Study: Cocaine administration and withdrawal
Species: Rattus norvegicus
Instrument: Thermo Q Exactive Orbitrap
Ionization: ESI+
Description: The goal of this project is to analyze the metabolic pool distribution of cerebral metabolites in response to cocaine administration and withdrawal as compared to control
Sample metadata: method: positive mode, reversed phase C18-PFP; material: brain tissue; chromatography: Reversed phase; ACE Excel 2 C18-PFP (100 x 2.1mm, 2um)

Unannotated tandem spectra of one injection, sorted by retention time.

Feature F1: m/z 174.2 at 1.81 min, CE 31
strong (>30%): 128.2
medium (5-30%): 127.3
weak (<5%): 126.4 129.2 156.1 157.1

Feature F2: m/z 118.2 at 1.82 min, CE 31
strong (>30%): 72.1
weak (<5%): 100.2

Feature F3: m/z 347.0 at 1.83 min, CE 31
strong (>30%): 174.1
medium (5-30%): 128.2
weak (<5%): 127.2

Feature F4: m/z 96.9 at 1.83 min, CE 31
strong (>30%): 69.1

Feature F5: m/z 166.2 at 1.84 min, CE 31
strong (>30%): 120.1
weak (<5%): 121.1 149.0

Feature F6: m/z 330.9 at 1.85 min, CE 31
strong (>30%): 166.1
medium (5-30%): 120.2

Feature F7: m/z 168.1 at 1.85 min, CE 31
strong (>30%): 121.1
medium (5-30%): 120.2
weak (<5%): 122.1 149.2 150.0

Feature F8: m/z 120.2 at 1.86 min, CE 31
strong (>30%): 93.1 103.2 120.1
medium (5-30%): 74.2 102.1
weak (<5%): 72.5 73.3 87.1 94.2 104.2

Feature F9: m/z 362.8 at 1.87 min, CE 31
strong (>30%): 344.1
medium (5-30%): 166.2 194.2 197.1 198.2 287.1 307.4 316.1 317.0 345.2

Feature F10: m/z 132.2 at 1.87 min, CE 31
strong (>30%): 86.1
medium (5-30%): 104.1 114.1
weak (<5%): 89.0 102.0 103.1 105.1

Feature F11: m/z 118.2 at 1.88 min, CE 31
strong (>30%): 72.1
weak (<5%): 100.1

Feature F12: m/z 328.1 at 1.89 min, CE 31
strong (>30%): 310.3

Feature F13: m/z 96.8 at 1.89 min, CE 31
strong (>30%): 55.2 69.2 79.1
medium (5-30%): 67.1 68.5 96.6
weak (<5%): 81.4 88.1

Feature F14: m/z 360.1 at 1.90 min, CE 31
strong (>30%): 198.1
weak (<5%): 124.1 180.1

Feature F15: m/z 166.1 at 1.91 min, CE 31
strong (>30%): 120.1
weak (<5%): 149.0

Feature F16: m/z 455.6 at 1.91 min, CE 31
strong (>30%): 157.2 185.0 265.2 271.2 373.9 436.7 437.4 442.3 445.7
medium (5-30%): 156.1

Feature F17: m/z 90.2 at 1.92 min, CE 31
strong (>30%): 62.2 72.1
medium (5-30%): 60.8 61.5
weak (<5%): 58.2 60.0 73.2

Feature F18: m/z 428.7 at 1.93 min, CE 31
strong (>30%): 347.7
weak (<5%): 348.9 419.4

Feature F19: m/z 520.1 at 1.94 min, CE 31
strong (>30%): 196.0
medium (5-30%): 358.0
weak (<5%): 154.1

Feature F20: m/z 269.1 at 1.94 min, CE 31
strong (>30%): 252.0
medium (5-30%): 206.1 223.1
weak (<5%): 253.1

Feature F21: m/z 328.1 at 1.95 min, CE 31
strong (>30%): 310.1

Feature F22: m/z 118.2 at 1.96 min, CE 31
strong (>30%): 72.1
weak (<5%): 100.1

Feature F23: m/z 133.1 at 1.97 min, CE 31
strong (>30%): 86.1
medium (5-30%): 87.1 101.1 115.1
weak (<5%): 73.1 105.2 114.2

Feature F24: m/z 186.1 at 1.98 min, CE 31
strong (>30%): 110.1 167.1 168.2 169.0 170.1
medium (5-30%): 123.2 139.1 140.1 151.2 157.2

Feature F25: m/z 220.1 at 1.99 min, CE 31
strong (>30%): 90.1 202.1
medium (5-30%): 184.1
weak (<5%): 72.1 116.0 174.2

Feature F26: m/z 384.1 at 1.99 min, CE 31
strong (>30%): 252.1
weak (<5%): 253.2

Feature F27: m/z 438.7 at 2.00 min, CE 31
strong (>30%): 196.2 223.1 420.1 421.1 430.1
medium (5-30%): 376.0 378.2 401.4 410.1 422.8

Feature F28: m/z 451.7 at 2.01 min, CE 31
strong (>30%): 157.1 185.1 442.3
medium (5-30%): 156.1 249.1 271.1 277.1 280.3 337.9 405.3

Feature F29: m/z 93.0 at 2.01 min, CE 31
strong (>30%): 75.1
medium (5-30%): 57.1
weak (<5%): 93.1

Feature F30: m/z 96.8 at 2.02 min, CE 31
strong (>30%): 55.1 69.1 79.1
medium (5-30%): 97.1
weak (<5%): 67.1 81.1
